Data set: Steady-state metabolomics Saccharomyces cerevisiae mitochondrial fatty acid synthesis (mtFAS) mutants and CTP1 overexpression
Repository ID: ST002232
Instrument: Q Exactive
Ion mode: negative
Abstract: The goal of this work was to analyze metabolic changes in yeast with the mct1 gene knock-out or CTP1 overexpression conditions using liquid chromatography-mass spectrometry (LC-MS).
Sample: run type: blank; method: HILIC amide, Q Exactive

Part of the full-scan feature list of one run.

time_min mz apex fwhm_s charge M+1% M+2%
3.87 239.069 2.7e6 2 - - -
3.87 232.084 2.7e6 1 - - -
3.87 279.111 2.7e6 2 - - -
3.87 176.094 2.7e6 1 - - -
3.87 217.073 2.6e6 2 - - -
3.87 242.105 2.6e6 1 - - -
3.87 151.026 2.5e6 3 - - -
3.87 257.079 2.4e6 1 - - -
3.87 291.111 2.4e6 2 - - -
3.87 198.042 2.4e6 2 - - -
3.87 208.063 2.3e6 2 - - -
3.87 149.083 2.3e6 1 - - -
3.87 171.031 2.3e6 2 - - -
3.87 166.026 2.2e6 1 - - -
3.87 163.026 2.2e6 1 - - -
3.87 280.095 2.2e6 2 - - -
3.87 193.073 2.2e6 2 - - -
3.87 110.073 2.2e6 1 - - -
3.87 235.074 2.2e6 2 - - -
3.87 293.127 2.1e6 2 - - -
3.87 254.079 2.1e6 2 - - -
3.87 269.115 2.1e6 2 - - -
3.87 244.084 2.1e6 2 - - -
3.87 162.042 2.1e6 1 - - -
3.92 237.089 6.9e6 2 - - -
3.92 252.100 6.8e6 2 1 11 16
3.92 239.105 5.5e6 2 - - -
3.92 188.094 4.9e6 2 - - -
3.92 227.105 4.7e6 2 - - -
3.92 162.079 4.4e6 2 - - -
3.92 106.038 4.3e6 1 - - -
3.92 135.068 4.2e6 2 - - -
3.92 201.090 3.6e6 2 - - -
3.92 204.089 3.6e6 2 - - -
3.92 229.084 3.5e6 2 - - -
3.92 255.100 3.1e6 2 - - -
3.92 226.074 3.0e6 2 - - -
3.92 251.105 2.8e6 2 - - -
3.92 278.116 2.7e6 2 - - -
3.92 214.110 2.5e6 2 - - -
3.92 282.111 2.5e6 2 - - -
3.92 240.100 2.4e6 2 - - -
3.92 293.127 2.4e6 1 - - -
3.92 215.105 2.3e6 2 - - -
3.92 254.116 2.3e6 2 - - -
3.92 249.089 2.2e6 2 - - -
3.92 242.105 2.1e6 2 - - -
3.92 253.121 2.1e6 2 - - -
3.92 158.047 7.8e6 2 - - -
3.92 150.031 5.8e6 2 - - -
3.92 148.063 5.3e6 2 - - -
3.92 82.030 5.1e6 2 - - -
3.92 94.005 4.7e6 2 - - -
3.92 199.074 4.5e6 2 - - -
3.92 118.005 4.3e6 2 - - -
3.92 223.074 4.1e6 2 - - -
3.92 146.047 4.1e6 2 - - -
3.92 266.116 3.8e6 2 - - -
3.92 185.047 3.7e6 2 - - -
3.92 241.084 3.7e6 2 - - -
3.92 174.042 3.5e6 2 - - -
3.92 153.992 3.5e6 2 - - -
3.92 93.021 3.5e6 1 - - -
3.92 189.042 3.4e6 2 - - -
3.92 264.100 3.1e6 2 - - -
3.92 136.015 3.1e6 2 - - -
3.92 176.047 3.0e6 2 - - -
3.92 253.084 3.0e6 2 - - -
3.92 152.047 3.0e6 2 - - -
3.92 177.042 3.0e6 2 - - -
3.92 197.058 2.8e6 2 - - -
3.92 165.042 2.8e6 2 - - -
3.92 203.058 2.8e6 2 - - -
3.92 186.042 2.8e6 2 - - -
3.92 176.058 2.6e6 2 - - -
3.92 151.026 2.6e6 1 - - -
3.92 178.062 2.6e6 2 - - -
3.92 215.069 2.5e6 2 - - -
3.92 279.111 2.5e6 2 - - -
3.92 227.069 2.4e6 2 - - -
3.92 305.127 2.4e6 2 - - -
3.92 112.016 2.4e6 1 - - -
3.92 175.026 2.4e6 2 - - -
3.92 163.026 2.3e6 2 - - -
3.92 174.031 2.3e6 2 - - -
3.92 216.053 2.3e6 2 - - -
3.92 213.078 2.3e6 2 - - -
3.92 250.085 2.3e6 2 - - -
3.92 218.068 2.2e6 2 - - -
3.92 204.053 2.2e6 1 - - -
3.93 197.083 2.5e6 2 - - -
3.93 82.041 6.4e6 1 - - -
3.93 280.131 2.1e6 2 - - -
3.97 82.030 6.2e6 3 - - -
3.97 94.005 6.2e6 2 - - -
3.97 134.895 4.9e6 1 - - -
3.97 136.015 3.3e6 3 - - -
3.97 93.021 3.3e6 2 - - -
3.97 124.015 3.1e6 4 - - -
3.97 163.026 2.5e6 4 - - -
3.97 126.031 2.2e6 4 - - -
3.99 269.116 2.6e6 3 - - -
3.99 293.127 2.6e6 2 - - -
3.99 151.026 2.5e6 3 - - -
3.99 204.053 2.2e6 4 - - -
3.99 296.127 2.1e6 3 - - -
3.99 173.083 9.5e6 4 1 10 -
3.99 82.041 8.8e6 3 - - -
3.99 212.094 8.2e6 4 1 9 20
3.99 211.074 7.9e6 4 - - -
3.99 202.074 7.9e6 4 - - -
3.99 160.063 4.6e6 4 - - -
3.99 204.089 4.2e6 3 - - -
3.99 251.105 3.9e6 3 - - -
3.99 230.105 3.5e6 3 - - -
3.99 278.116 3.4e6 3 - - -
3.99 250.085 3.1e6 3 - - -
3.99 215.105 3.1e6 3 - - -
3.99 117.929 3.1e6 5 - - -
3.99 191.094 3.1e6 3 - - -
3.99 176.058 3.0e6 4 - - -
3.99 305.127 2.9e6 2 - - -
3.99 282.111 2.8e6 3 - - -
3.99 291.111 2.8e6 3 - - -
3.99 213.078 2.7e6 3 - - -
3.99 276.100 2.6e6 3 - - -
3.99 226.110 2.5e6 3 - - -
3.99 214.110 2.5e6 3 - - -
3.99 198.042 2.3e6 4 - - -
3.99 239.069 2.3e6 4 - - -
3.99 215.069 2.3e6 4 - - -
3.99 202.110 2.3e6 3 - - -
3.99 253.121 2.3e6 3 - - -
3.99 218.068 2.2e6 4 - - -
3.99 241.121 2.2e6 3 - - -
4.00 241.084 3.9e6 3 - - -
4.00 254.116 2.7e6 4 - - -
4.00 281.116 2.1e6 2 - - -
4.00 200.094 1.0e7 3 1 15 -
4.00 161.084 9.6e6 3 - - -
4.00 210.079 8.7e6 3 1 14 12
4.00 252.100 8.6e6 3 - - -
4.00 185.083 7.8e6 4 - - -
4.00 148.063 7.4e6 3 - - -
4.00 239.105 7.3e6 3 - - -
4.00 227.105 7.0e6 3 - - -
4.00 174.079 6.9e6 3 - - -
4.00 188.094 6.4e6 3 - - -
4.00 199.074 5.6e6 3 - - -
4.00 135.068 5.2e6 3 - - -
4.00 243.100 4.7e6 3 - - -
4.00 201.090 4.4e6 4 - - -
4.00 224.094 4.4e6 4 - - -
4.00 199.063 3.9e6 4 - - -
4.00 226.074 3.9e6 4 - - -
4.00 203.094 3.9e6 4 - - -
4.00 181.052 3.4e6 3 - - -
4.00 197.083 3.2e6 4 - - -
4.00 141.021 3.1e6 5 - - -
4.00 176.094 3.1e6 3 - - -
4.00 170.073 3.0e6 3 - - -
4.00 227.069 2.9e6 4 - - -
4.00 240.100 2.9e6 3 - - -
4.00 226.085 2.8e6 3 - - -
4.00 240.089 2.8e6 3 - - -
4.00 242.105 2.7e6 3 - - -
4.00 179.058 2.6e6 4 - - -
4.00 249.089 2.6e6 3 - - -
4.00 230.068 2.5e6 4 - - -
4.00 280.131 2.5e6 2 - - -
4.00 268.095 2.5e6 2 - - -
4.00 218.105 2.4e6 3 - - -
4.00 217.073 2.3e6 4 - - -
4.00 149.083 2.2e6 3 - - -
4.00 228.100 2.1e6 2 - - -
4.00 184.063 9.9e6 5 - - -
4.00 196.063 8.5e6 4 1 11 -
4.00 189.078 8.2e6 4 - - -
4.00 183.068 7.8e6 4 - - -
4.00 214.074 7.7e6 4 - - -
4.00 155.037 7.4e6 4 - - -
4.00 162.079 7.0e6 3 - - -
4.00 169.052 6.5e6 4 - - -
4.00 182.047 6.5e6 4 - - -
4.00 216.089 6.5e6 4 - - -
4.00 187.074 6.1e6 3 - - -
4.00 228.089 5.8e6 4 - - -
4.00 200.058 5.7e6 4 - - -
4.00 223.074 5.6e6 4 - - -
4.00 201.078 5.2e6 4 - - -
4.00 266.116 5.2e6 3 - - -
4.00 264.100 4.8e6 3 - - -
4.00 205.073 4.6e6 4 - - -
4.00 134.073 4.5e6 3 - - -
4.00 255.100 4.5e6 3 - - -
4.00 146.047 4.5e6 4 - - -
4.00 229.084 4.4e6 4 - - -
4.00 212.058 4.3e6 3 - - -
4.00 172.052 3.7e6 3 - - -
4.00 238.085 3.7e6 4 - - -
4.00 104.026 3.6e6 5 - - -
4.00 279.111 3.2e6 3 - - -
4.00 177.042 3.2e6 4 - - -
4.00 203.058 3.2e6 4 - - -
4.00 174.042 3.0e6 4 - - -
4.00 195.068 3.0e6 3 - - -
4.00 166.062 3.0e6 3 - - -
4.00 197.058 2.9e6 3 - - -
4.00 130.046 2.9e6 5 - - -
4.00 189.042 2.9e6 4 - - -
4.00 178.062 2.9e6 4 - - -
4.00 257.116 2.8e6 4 - - -
4.00 232.084 2.5e6 2 - - -
4.00 117.046 2.5e6 4 - - -
4.00 222.079 2.5e6 4 - - -
4.00 267.100 2.4e6 4 - - -
4.00 137.047 2.2e6 4 - - -
4.00 280.095 2.2e6 3 - - -
4.00 270.111 2.2e6 3 - - -
4.00 235.074 2.2e6 4 - - -
4.00 231.100 2.2e6 3 - - -
4.00 185.058 2.1e6 3 - - -
4.00 160.071 2.1e6 4 - - -
4.02 165.042 2.5e6 4 - - -
4.02 123.032 2.4e6 4 - - -
4.02 112.016 2.1e6 2 - - -
4.02 82.030 5.8e6 1 - - -
4.02 158.073 4.9e6 4 - - -
4.02 253.084 3.4e6 4 - - -
4.02 164.083 2.9e6 5 - - -
4.02 98.025 2.6e6 4 - - -
4.02 173.058 2.3e6 4 - - -
4.03 153.992 5.6e6 2 - - -
4.03 115.921 2.5e6 1 - - -
4.04 106.037 3.1e6 2 - - -
4.05 237.089 9.6e6 1 1 11 -
4.05 210.079 9.1e6 1 - - -
4.05 196.063 8.6e6 1 - - -
4.05 252.100 8.5e6 1 1 10 -
4.05 211.074 8.2e6 1 1 11 -
4.05 158.047 8.1e6 1 - - -
4.05 184.063 8.1e6 1 - - -
4.05 183.068 8.0e6 1 - - -
4.05 133.041 7.8e6 5 1 12 -
4.05 185.083 7.7e6 1 - - -
4.05 156.057 7.7e6 5 1 10 12
4.05 212.094 7.7e6 1 - - -
4.05 160.052 7.5e6 1 - - -
4.05 187.063 7.5e6 6 - - -
4.05 202.074 7.5e6 1 - - -
4.05 174.079 7.1e6 1 - - -
4.05 239.105 7.1e6 1 - - -
4.05 189.078 7.0e6 1 1 12 -
4.05 169.052 6.6e6 1 - - -
4.05 227.105 6.6e6 1 - - -
4.05 162.079 6.5e6 1 - - -
4.05 148.063 6.4e6 1 - - -
4.05 188.094 6.2e6 1 - - -
4.05 143.037 5.9e6 2 - - -
4.05 223.074 5.7e6 1 - - -
4.05 82.030 5.3e6 2 - - -
4.05 266.116 5.3e6 2 - - -
4.05 158.036 5.2e6 6 - - -
4.05 216.089 5.0e6 1 - - -
4.05 199.074 4.9e6 1 - - -
4.05 187.074 4.9e6 1 - - -
4.05 170.047 4.9e6 2 - - -
4.05 251.105 4.7e6 1 - - -
4.05 199.063 4.6e6 1 - - -
4.05 228.089 4.4e6 1 - - -
4.05 229.084 4.4e6 1 - - -
4.05 146.047 4.4e6 1 - - -
4.05 255.100 4.3e6 1 - - -
4.05 243.100 4.3e6 1 - - -
4.05 119.062 4.3e6 1 - - -
4.05 190.074 4.3e6 4 - - -
4.05 203.094 4.2e6 1 - - -
4.05 278.116 4.2e6 2 - - -
4.05 224.094 4.2e6 1 - - -
4.05 201.078 4.2e6 1 - - -
4.05 238.085 4.1e6 1 - - -
4.05 264.100 4.1e6 1 - - -
4.05 204.089 4.0e6 1 - - -
4.05 197.083 3.9e6 1 - - -
4.05 240.100 3.8e6 1 - - -
4.05 106.037 3.8e6 2 - - -
4.05 253.084 3.5e6 1 - - -
4.05 226.074 3.4e6 1 - - -
4.05 172.052 3.4e6 5 - - -
4.05 279.111 3.3e6 1 - - -
4.05 214.110 3.3e6 1 - - -
4.05 282.111 3.3e6 1 - - -
4.05 240.089 3.3e6 1 - - -
4.05 195.068 3.2e6 1 - - -
4.05 249.089 3.1e6 2 - - -
4.05 305.127 3.1e6 1 - - -
4.05 230.105 3.1e6 1 - - -
4.05 131.041 3.1e6 5 - - -
4.05 254.116 3.1e6 1 - - -
4.05 253.121 3.0e6 2 - - -
4.05 293.127 3.0e6 2 - - -
4.05 191.094 3.0e6 1 - - -
4.05 222.079 2.9e6 1 - - -
4.05 291.111 2.9e6 2 - - -
4.05 242.105 2.9e6 3 - - -
4.05 213.078 2.9e6 1 - - -
4.05 215.105 2.8e6 1 - - -
4.05 197.058 2.8e6 1 - - -
4.05 269.116 2.7e6 3 - - -
4.05 132.040 2.7e6 5 - - -
4.05 226.110 2.7e6 3 - - -
4.05 241.121 2.6e6 1 - - -
4.05 280.095 2.6e6 1 - - -
4.05 226.085 2.6e6 3 - - -
4.05 176.094 2.5e6 1 - - -
4.05 133.060 2.4e6 6 - - -
4.05 268.095 2.4e6 1 - - -
4.05 267.100 2.4e6 1 - - -
4.05 250.085 2.4e6 1 - - -
4.05 280.131 2.4e6 3 - - -
4.05 276.100 2.4e6 1 - - -
4.05 132.061 2.4e6 4 - - -
4.05 292.132 2.3e6 1 - - -
4.05 94.041 2.3e6 3 - - -
4.05 257.116 2.3e6 3 - - -
4.05 270.111 2.3e6 1 - - -
4.05 187.099 2.3e6 1 - - -
4.05 144.044 2.3e6 17 - - -
4.05 208.063 2.3e6 1 - - -
4.05 218.105 2.2e6 1 - - -
4.05 290.116 2.2e6 1 - - -
4.05 239.069 2.2e6 1 - - -
4.05 149.083 2.2e6 3 - - -
4.05 235.074 2.1e6 1 - - -
4.05 173.058 2.1e6 2 - - -
4.07 146.073 9.1e6 5 1 9 -
4.07 161.084 8.9e6 2 1 10 -
4.07 82.041 7.7e6 3 - - -
4.07 96.057 7.5e6 2 - - -
4.07 162.068 6.4e6 4 - - -
4.07 82.030 5.7e6 2 - - -
4.07 108.057 4.8e6 2 - - -
4.07 81.046 4.0e6 4 - - -
4.07 160.063 4.0e6 5 - - -
4.07 201.090 3.8e6 4 - - -
4.07 134.060 3.2e6 4 - - -
4.07 212.058 3.1e6 3 - - -
4.11 82.030 5.3e6 2 - - -
4.11 106.037 4.1e6 1 - - -
4.15 106.038 5.1e6 2 - - -
4.18 197.083 3.0e6 2 1 21 -
4.18 249.089 2.4e6 2 - - -
4.18 253.121 2.2e6 2 - - -
4.18 82.041 7.7e6 3 - - -
4.18 237.089 6.1e6 2 - - -
4.18 252.100 6.1e6 2 - - -
4.18 214.074 5.9e6 3 1 12 -
4.18 188.094 5.6e6 2 - - -
4.18 239.105 5.2e6 2 - - -
4.18 162.079 4.9e6 2 - - -
4.18 266.116 4.3e6 2 - - -
4.18 201.090 3.9e6 2 - - -
4.18 243.100 3.8e6 2 - - -
4.18 241.084 3.7e6 3 - - -
4.18 264.100 3.4e6 2 - - -
4.18 224.094 3.3e6 2 - - -
4.18 278.116 2.9e6 2 - - -
4.18 181.052 2.6e6 3 - - -
4.18 203.058 2.6e6 3 - - -
4.18 305.127 2.4e6 2 - - -
4.18 254.116 2.4e6 2 - - -
4.18 267.100 2.3e6 2 - - -
4.18 257.116 2.2e6 2 - - -
4.18 82.030 6.5e6 2 - - -
4.18 106.046 2.9e6 3 - - -
4.18 149.036 2.4e6 5 - - -
4.18 291.111 2.3e6 2 - - -
4.19 108.040 3.7e6 18 - - -
4.24 224.094 4.0e6 4 - - -
4.24 279.111 3.5e6 2 - - -
4.24 268.095 2.7e6 2 - - -
4.24 214.110 2.6e6 2 - - -
4.24 280.131 2.2e6 2 - - -
4.25 82.041 7.2e6 5 - - -
4.25 188.058 7.0e6 5 - - -
4.25 148.063 6.6e6 4 - - -
4.25 227.105 6.3e6 2 - - -
4.25 188.094 5.6e6 4 - - -
4.25 82.030 5.4e6 3 - - -
4.25 228.089 4.8e6 2 - - -
4.25 135.068 4.7e6 4 - - -
4.25 200.058 4.7e6 13 - - -
4.25 118.005 3.7e6 5 - - -
4.25 111.020 3.6e6 2 - - -
4.25 131.041 3.3e6 6 - - -
4.25 165.078 2.9e6 4 - - -
4.25 282.111 2.8e6 4 - - -
4.25 305.127 2.7e6 2 - - -
4.25 97.041 2.6e6 6 - - -
4.25 230.105 2.6e6 2 - - -
